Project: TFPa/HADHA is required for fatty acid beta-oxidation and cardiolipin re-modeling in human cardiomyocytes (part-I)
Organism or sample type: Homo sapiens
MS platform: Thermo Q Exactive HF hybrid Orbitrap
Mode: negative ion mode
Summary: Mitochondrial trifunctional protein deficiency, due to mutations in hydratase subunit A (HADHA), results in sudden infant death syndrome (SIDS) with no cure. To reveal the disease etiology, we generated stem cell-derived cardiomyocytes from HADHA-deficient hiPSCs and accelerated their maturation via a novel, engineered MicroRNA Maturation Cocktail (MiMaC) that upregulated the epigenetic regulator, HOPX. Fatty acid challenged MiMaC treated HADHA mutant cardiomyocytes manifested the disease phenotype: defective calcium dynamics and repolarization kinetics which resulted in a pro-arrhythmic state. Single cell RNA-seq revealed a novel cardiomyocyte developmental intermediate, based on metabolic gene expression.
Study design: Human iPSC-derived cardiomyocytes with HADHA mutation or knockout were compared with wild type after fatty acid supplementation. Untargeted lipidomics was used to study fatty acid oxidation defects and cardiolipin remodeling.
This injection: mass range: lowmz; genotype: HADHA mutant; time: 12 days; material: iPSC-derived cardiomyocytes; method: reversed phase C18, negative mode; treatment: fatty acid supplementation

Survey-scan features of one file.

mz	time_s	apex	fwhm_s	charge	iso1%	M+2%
160.973	342	1.5e5	3	-	-	-
159.975	343	4.3e5	15	-	-	-
395.389	343	3.0e5	4	1	20	-
420.323	343	1.5e5	3	-	-	-
635.490	343	1.3e5	2	-	-	-
764.584	343	4.1e5	5	1	50	-
574.498	343	2.9e5	4	1	25	-
852.614	343	1.2e6	4	1	50	-
584.526	343	9.2e5	5	1	38	-
839.603	343	1.4e5	2	-	-	-
856.609	344	1.2e6	5	1	54	21
832.609	344	6.9e5	5	1	49	18
101.933	344	3.6e5	13	-	-	-
780.559	344	2.3e5	3	1	60	-
359.154	344	2.1e5	15	-	-	-
619.463	344	1.8e5	4	-	-	-
828.614	344	6.9e5	4	1	56	-
194.140	344	2.4e5	4	-	-	-
749.535	344	1.7e5	3	-	-	-
142.019	345	2.3e5	16	-	-	-
304.248	345	1.6e5	4	-	-	-
287.994	345	3.2e5	24	-	-	-
211.227	345	2.2e5	2	-	-	-
699.578	345	1.7e5	2	-	-	-
814.599	345	1.5e5	6	-	-	-
122.035	345	1.5e5	9	-	-	-
171.138	345	1.3e5	5	-	-	-
144.056	346	2.2e5	10	-	-	-
566.516	346	1.8e5	3	-	-	-
661.506	346	1.3e5	5	-	-	-
109.040	346	2.9e5	9	-	-	-
114.935	346	1.9e5	7	-	-	-
134.035	346	1.5e5	9	-	-	-
212.052	346	1.4e5	4	-	-	-
127.000	347	7.0e5	10	-	-	-
345.137	347	1.5e5	5	-	-	-
605.479	347	1.5e5	3	-	-	-
212.927	347	2.1e5	5	-	-	-
121.040	347	1.6e5	7	-	-	-
132.056	348	2.7e5	14	-	-	-
896.640	348	1.2e6	4	1	67	-
127.000	348	6.7e5	4	-	-	-
882.624	348	3.9e5	4	1	80	-
212.135	348	3.8e5	6	-	-	-
120.056	348	3.2e5	9	-	-	-
119.024	348	2.0e5	14	-	-	-
198.059	348	1.8e5	6	-	-	-
145.051	348	1.5e5	7	-	-	-
710.504	349	1.4e6	4	-	-	-
449.313	349	1.0e6	8	1	28	-
854.630	349	9.4e5	4	1	57	-
492.362	349	7.6e5	9	-	-	-
344.136	349	7.6e5	7	-	-	-
830.629	349	5.1e5	5	1	58	-
419.320	349	4.1e5	15	-	-	-
130.040	349	3.1e5	8	-	-	-
152.635	349	2.9e5	4	-	-	-
149.132	349	2.5e5	3	-	-	-
840.615	349	2.5e5	3	1	77	-
302.089	349	2.4e5	6	-	-	-
538.520	349	2.4e5	2	-	-	-
288.031	349	2.2e5	7	-	-	-
683.547	349	1.7e5	2	-	-	-
152.639	349	1.7e5	4	-	-	-
178.061	349	1.6e5	6	-	-	-
816.615	349	1.6e5	2	1	30	-
272.096	349	1.5e5	5	-	-	-
697.564	349	1.4e5	4	-	-	-
465.326	349	1.4e5	3	-	-	-
605.448	349	1.3e5	9	-	-	-
574.498	350	3.5e5	4	1	36	35
136.891	350	1.8e5	4	-	-	-
711.507	350	7.9e5	4	1	26	-
782.533	350	2.8e5	3	-	-	-
800.456	350	2.5e5	4	1	60	-
230.049	350	2.2e5	8	-	-	-
635.490	350	1.8e5	2	-	-	-
493.360	350	1.8e5	6	-	-	-
107.024	350	1.6e5	8	-	-	-
212.021	350	7.2e5	11	-	-	-
601.517	350	4.4e5	4	1	50	-
175.137	350	2.0e5	5	-	-	-
215.900	350	1.4e5	2	-	-	-
253.217	351	1.7e5	4	-	-	-
212.015	351	6.5e5	11	-	-	-
851.473	351	3.9e5	6	-	-	-
175.132	351	3.3e5	5	-	-	-
367.244	351	3.0e5	10	1	22	41
339.200	351	1.8e5	5	-	-	-
175.383	351	1.6e5	4	-	-	-
116.927	352	5.2e5	7	-	-	-
738.546	352	4.6e5	7	-	-	-
139.006	352	4.3e5	8	-	-	-
394.263	352	4.0e5	7	1	18	-
813.541	352	3.8e5	5	-	-	-
730.540	352	2.6e5	5	1	32	-
751.162	352	1.6e5	4	-	-	-
1187.753	352	1.5e5	4	-	-	-
592.532	352	1.4e5	3	-	-	-
187.636	352	1.5e6	5	2	12	-
187.642	352	7.4e5	5	-	-	-
187.887	352	7.1e5	5	-	-	-
623.490	352	4.7e5	4	1	39	-
832.549	352	4.1e5	6	1	41	-
187.892	352	3.8e5	5	-	-	-
890.641	352	2.5e5	3	-	-	-
212.925	352	2.4e5	4	-	-	-
211.229	352	2.3e5	4	-	-	-
1082.821	352	2.2e5	5	1	71	-
751.179	352	2.0e5	5	-	-	-
208.352	352	1.6e5	5	-	-	-
750.152	353	2.6e5	4	2	126	-
311.169	353	2.5e5	7	-	-	-
269.249	353	2.4e5	11	-	-	-
935.597	353	2.3e5	4	-	-	-
156.980	353	2.1e5	9	-	-	-
746.515	353	1.9e5	3	1	37	-
850.471	354	7.7e5	5	-	-	-
898.647	354	3.0e5	4	-	-	-
739.549	354	2.7e5	7	-	-	-
751.920	354	2.2e5	4	-	-	-
852.476	354	1.5e5	3	-	-	-
818.533	354	1.4e5	6	-	-	-
146.024	354	1.4e5	2	-	-	-
267.233	354	1.4e5	5	-	-	-
896.640	354	1.2e6	5	-	-	-
325.184	354	3.6e5	9	-	-	-
676.527	355	2.3e5	4	-	-	-
212.059	355	4.2e5	124	-	-	-
699.522	355	2.3e5	4	-	-	-
870.624	355	1.3e6	5	1	53	15
212.132	355	8.5e5	14	1	15	-
897.643	355	7.0e5	4	-	-	-
856.609	355	3.9e5	3	1	50	-
882.625	355	3.1e5	4	1	47	-
624.558	355	2.3e5	3	-	-	-
661.506	355	2.1e5	3	-	-	-
393.295	355	1.7e5	3	-	-	-
181.636	355	1.7e5	4	-	-	-
215.896	355	1.4e5	11	-	-	-
501.432	355	1.4e5	3	-	-	-
829.646	355	1.3e5	2	-	-	-
803.630	356	9.0e5	3	1	35	15
212.129	356	6.7e5	4	1	18	-
843.661	356	5.3e5	3	1	47	-
649.505	356	5.0e5	4	1	50	-
635.490	356	2.4e5	3	-	-	-
133.013	356	2.6e5	11	-	-	-
303.233	356	2.1e5	7	-	-	-
202.987	356	1.3e5	4	-	-	-
802.577	357	8.4e5	5	1	46	15
704.551	357	1.4e5	3	-	-	-
725.538	357	2.3e5	5	-	-	-
902.612	357	1.8e5	4	1	49	-
212.017	358	8.9e5	16	-	-	-
212.052	358	1.5e5	5	-	-	-
212.134	359	6.4e5	3	-	-	-
434.339	359	1.9e5	14	-	-	-
814.561	359	1.7e5	6	-	-	-
854.629	359	4.3e5	4	-	-	-
764.561	360	8.6e5	5	1	50	-
855.667	360	3.8e5	3	1	56	-
779.580	360	2.7e5	4	1	31	-
844.664	360	1.9e5	5	1	25	-
211.226	360	1.8e5	4	-	-	-
738.545	361	2.2e5	5	-	-	-
600.494	361	1.8e5	4	-	-	-
928.628	361	1.6e5	6	-	-	-
822.582	361	1.4e5	5	-	-	-
599.490	362	4.8e5	4	-	-	-
606.547	362	2.6e5	4	1	40	-
192.139	362	2.4e5	4	-	-	-
198.643	362	2.1e5	5	-	-	-
211.656	362	1.8e5	6	-	-	-
192.144	362	1.4e5	4	-	-	-
212.097	363	1.5e5	10	-	-	-
165.040	364	5.7e5	4	-	-	-
223.028	364	2.6e5	4	-	-	-
171.067	364	1.3e5	5	-	-	-
239.059	365	9.9e5	4	-	-	-
820.587	365	4.3e5	4	1	58	-
313.078	365	3.2e5	4	-	-	-
159.067	365	1.6e5	6	-	-	-
208.350	365	1.5e5	7	-	-	-
578.417	365	1.4e5	6	-	-	-
858.623	365	6.4e5	6	1	49	17
118.040	365	3.4e5	15	-	-	-
651.477	365	2.3e5	3	1	17	-
715.549	365	2.2e5	5	-	-	-
341.128	365	1.6e5	4	-	-	-
114.935	366	1.8e5	13	-	-	-
211.228	366	1.7e5	6	-	-	-
582.547	366	1.4e6	4	1	34	8
922.656	366	1.3e5	3	-	-	-
568.532	366	9.0e5	4	1	42	-
856.644	366	4.3e5	4	1	62	-
130.040	366	3.7e5	28	-	-	-
800.544	366	1.6e5	2	-	-	-
120.056	367	3.8e5	22	-	-	-
116.024	367	2.0e5	14	-	-	-
